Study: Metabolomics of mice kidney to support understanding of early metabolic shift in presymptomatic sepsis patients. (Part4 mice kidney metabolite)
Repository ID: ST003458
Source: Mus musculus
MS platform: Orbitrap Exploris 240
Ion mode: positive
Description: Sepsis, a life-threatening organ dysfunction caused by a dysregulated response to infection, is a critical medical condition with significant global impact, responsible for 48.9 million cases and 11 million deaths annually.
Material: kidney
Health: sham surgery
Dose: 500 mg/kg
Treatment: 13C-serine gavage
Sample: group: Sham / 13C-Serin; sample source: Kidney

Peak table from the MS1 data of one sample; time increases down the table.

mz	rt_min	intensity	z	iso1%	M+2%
199.180	8.82	2.0e5	-	-	-
267.172	8.83	5.2e5	-	-	-
635.151	8.83	3.5e5	-	-	-
308.900	8.83	2.1e5	-	-	-
257.211	8.84	1.4e6	-	-	-
366.285	8.84	8.0e5	-	-	-
349.259	8.84	7.8e5	-	-	-
248.258	8.84	5.6e5	-	-	-
614.572	8.84	2.5e5	-	-	-
227.201	8.84	2.3e5	-	-	-
83.085	8.84	2.3e5	-	-	-
310.310	8.85	1.2e6	1	28	-
387.214	8.85	7.0e5	-	-	-
239.070	8.85	4.2e5	-	-	-
251.200	8.85	3.6e5	-	-	-
310.201	8.85	3.3e5	-	-	-
380.301	8.85	2.9e5	-	-	-
397.237	8.85	2.6e5	-	-	-
392.284	8.85	2.1e5	-	-	-
335.126	8.86	1.2e6	1	25	-
351.099	8.86	2.7e5	-	-	-
207.174	8.86	1.9e5	-	-	-
163.039	8.87	1.6e6	-	-	-
195.102	8.87	5.7e5	-	-	-
265.216	8.87	5.2e5	-	-	-
332.293	8.87	3.9e5	1	33	-
177.091	8.87	2.0e5	-	-	-
266.209	8.88	1.4e6	1	19	-
269.248	8.88	5.1e5	-	-	-
223.096	8.88	3.7e5	-	-	-
251.128	8.90	2.7e5	-	-	-
309.119	8.90	2.5e5	-	-	-
445.276	8.90	1.9e5	-	-	-
361.222	8.91	1.8e6	1	18	-
698.264	8.91	2.4e5	-	-	-
383.204	8.92	8.0e5	-	-	-
129.055	8.92	6.7e5	-	-	-
203.128	8.92	4.7e5	-	-	-
281.173	8.92	4.4e5	-	-	-
143.070	8.92	3.1e5	-	-	-
378.249	8.92	2.2e5	-	-	-
186.121	8.92	2.0e5	-	-	-
111.044	8.92	2.0e5	-	-	-
101.060	8.92	1.9e5	-	-	-
222.183	8.94	1.7e6	1	14	-
223.064	8.94	1.5e6	-	-	-
371.101	8.94	9.3e5	1	25	16
167.055	8.94	9.0e5	-	-	-
298.082	8.94	7.0e5	-	-	-
360.324	8.94	5.7e5	-	-	-
299.062	8.94	4.3e5	-	-	-
299.079	8.94	4.2e5	-	-	-
411.094	8.94	4.1e5	-	-	-
181.071	8.94	2.7e5	-	-	-
163.060	8.94	2.3e5	-	-	-
381.297	8.95	3.8e5	-	-	-
330.210	8.95	1.9e5	-	-	-
317.115	8.97	5.0e5	-	-	-
181.050	8.97	4.7e5	-	-	-
553.408	8.97	2.7e5	-	-	-
233.211	8.98	5.3e5	-	-	-
359.290	8.98	2.8e5	-	-	-
332.331	8.99	3.3e5	-	-	-
217.143	9.00	2.8e5	-	-	-
194.116	9.00	2.2e5	-	-	-
399.235	9.01	7.1e5	-	-	-
277.237	9.01	3.0e5	-	-	-
359.243	9.02	3.3e5	-	-	-
271.227	9.03	1.3e6	1	22	-
285.242	9.03	8.2e5	1	19	-
355.215	9.03	3.4e5	-	-	-
293.209	9.03	2.2e5	-	-	-
399.179	9.03	1.9e5	-	-	-
275.258	9.04	7.0e5	-	-	-
275.222	9.04	6.4e5	-	-	-
292.285	9.04	6.1e5	-	-	-
87.084	9.04	2.3e5	-	-	-
659.482	9.06	2.9e5	-	-	-
135.080	9.06	2.4e5	-	-	-
183.174	9.06	2.0e5	-	-	-
751.668	9.07	2.6e5	-	-	-
380.301	9.08	1.8e6	-	-	-
719.492	9.08	8.2e5	-	-	-
392.281	9.08	5.1e5	-	-	-
712.180	9.08	4.9e5	-	-	-
357.245	9.08	4.5e5	-	-	-
375.255	9.08	3.3e5	-	-	-
304.248	9.08	2.5e5	-	-	-
415.248	9.08	2.4e5	-	-	-
411.253	9.08	2.3e5	-	-	-
450.825	9.08	1.9e5	-	-	-
123.092	9.08	1.8e5	-	-	-
397.237	9.09	5.3e5	-	-	-
406.297	9.09	2.7e5	-	-	-
709.734	9.10	2.4e5	-	-	-
321.167	9.11	6.8e5	-	-	-
788.983	9.11	3.5e5	-	-	-
745.508	9.11	3.2e5	-	-	-
713.230	9.11	2.9e5	-	-	-
712.033	9.11	2.7e5	-	-	-
200.201	9.12	1.2e6	-	-	-
297.083	9.12	5.4e5	-	-	-
158.027	9.12	2.4e5	-	-	-
118.979	9.12	1.9e5	-	-	-
363.320	9.13	6.6e5	-	-	-
747.091	9.13	3.7e5	-	-	-
163.112	9.13	3.4e5	-	-	-
421.323	9.14	7.3e5	-	-	-
423.241	9.15	5.4e5	-	-	-
711.881	9.15	5.3e5	-	-	-
710.635	9.15	4.0e5	-	-	-
748.511	9.15	3.5e5	-	-	-
467.205	9.15	3.2e5	-	-	-
834.452	9.16	1.6e6	-	-	-
421.223	9.16	9.6e5	-	-	-
416.268	9.16	9.4e5	-	-	-
319.284	9.16	9.4e5	-	-	-
459.179	9.16	7.7e5	-	-	-
787.705	9.16	7.1e5	-	-	-
675.367	9.16	6.6e5	-	-	-
789.038	9.16	6.5e5	3	77	-
711.782	9.16	4.4e5	-	-	-
790.312	9.16	3.2e5	2	141	-
833.333	9.16	2.7e5	-	-	-
788.371	9.18	9.7e5	1	52	-
746.879	9.18	9.2e5	-	-	-
247.227	9.18	7.7e5	-	-	-
710.335	9.18	5.5e5	-	-	-
675.415	9.18	5.2e5	3	155	-
791.089	9.18	5.0e5	-	-	-
749.665	9.18	4.1e5	-	-	-
711.832	9.18	3.3e5	-	-	-
789.761	9.18	2.7e5	-	-	-
74.060	9.18	2.3e5	-	-	-
749.557	9.19	5.6e5	-	-	-
676.510	9.19	4.7e5	-	-	-
789.481	9.19	4.6e5	-	-	-
749.140	9.19	4.5e5	-	-	-
790.978	9.19	4.4e5	-	-	-
745.560	9.19	3.8e5	-	-	-
748.877	9.19	3.8e5	-	-	-
676.605	9.19	3.8e5	-	-	-
255.232	9.19	3.3e5	-	-	-
678.269	9.19	3.2e5	-	-	-
786.926	9.19	3.2e5	-	-	-
226.951	9.19	2.2e5	-	-	-
834.393	9.20	1.4e6	-	-	-
747.720	9.20	1.2e6	-	-	-
710.484	9.20	6.8e5	-	-	-
749.296	9.20	6.3e5	-	-	-
750.876	9.20	4.4e5	-	-	-
708.386	9.20	4.4e5	-	-	-
326.378	9.20	4.0e5	-	-	-
747.037	9.20	3.6e5	-	-	-
788.427	9.20	3.4e5	2	114	-
745.929	9.20	3.2e5	-	-	-
440.358	9.20	2.9e5	-	-	-
291.253	9.21	1.2e6	1	20	-
886.479	9.21	1.2e6	-	-	-
710.283	9.21	1.1e6	-	-	-
710.434	9.21	1.1e6	-	-	-
789.147	9.21	9.7e5	-	-	-
945.243	9.21	8.0e5	-	-	-
790.923	9.21	7.4e5	-	-	-
747.983	9.21	6.1e5	-	-	-
835.626	9.21	5.6e5	-	-	-
335.279	9.21	5.5e5	-	-	-
352.306	9.21	5.4e5	-	-	-
886.666	9.21	5.3e5	-	-	-
308.280	9.21	5.2e5	-	-	-
886.041	9.21	4.8e5	-	-	-
749.087	9.21	4.7e5	-	-	-
790.867	9.21	4.6e5	-	-	-
786.983	9.21	4.5e5	-	-	-
837.564	9.21	3.8e5	-	-	-
396.332	9.21	3.8e5	-	-	-
708.586	9.21	3.7e5	-	-	-
835.158	9.21	3.3e5	-	-	-
698.265	9.21	2.5e5	-	-	-
273.185	9.22	1.3e6	-	-	-
709.085	9.22	1.1e6	2	54	-
709.536	9.22	1.0e6	-	-	-
834.569	9.22	9.8e5	1	78	-
711.931	9.22	7.3e5	1	46	-
886.604	9.22	7.0e5	-	-	-
712.131	9.22	5.8e5	-	-	-
835.745	9.22	4.8e5	-	-	-
834.746	9.22	4.6e5	-	-	-
745.876	9.22	3.3e5	-	-	-
752.240	9.22	2.9e5	-	-	-
382.837	9.22	2.7e5	-	-	-
685.436	9.22	2.3e5	-	-	-
709.135	9.23	1.6e6	2	43	-
709.435	9.23	1.4e6	-	-	-
746.352	9.23	1.2e6	-	-	-
788.317	9.23	9.5e5	-	-	-
745.719	9.23	7.7e5	-	-	-
749.612	9.23	6.7e5	-	-	-
835.450	9.23	6.6e5	-	-	-
837.622	9.23	6.6e5	-	-	-
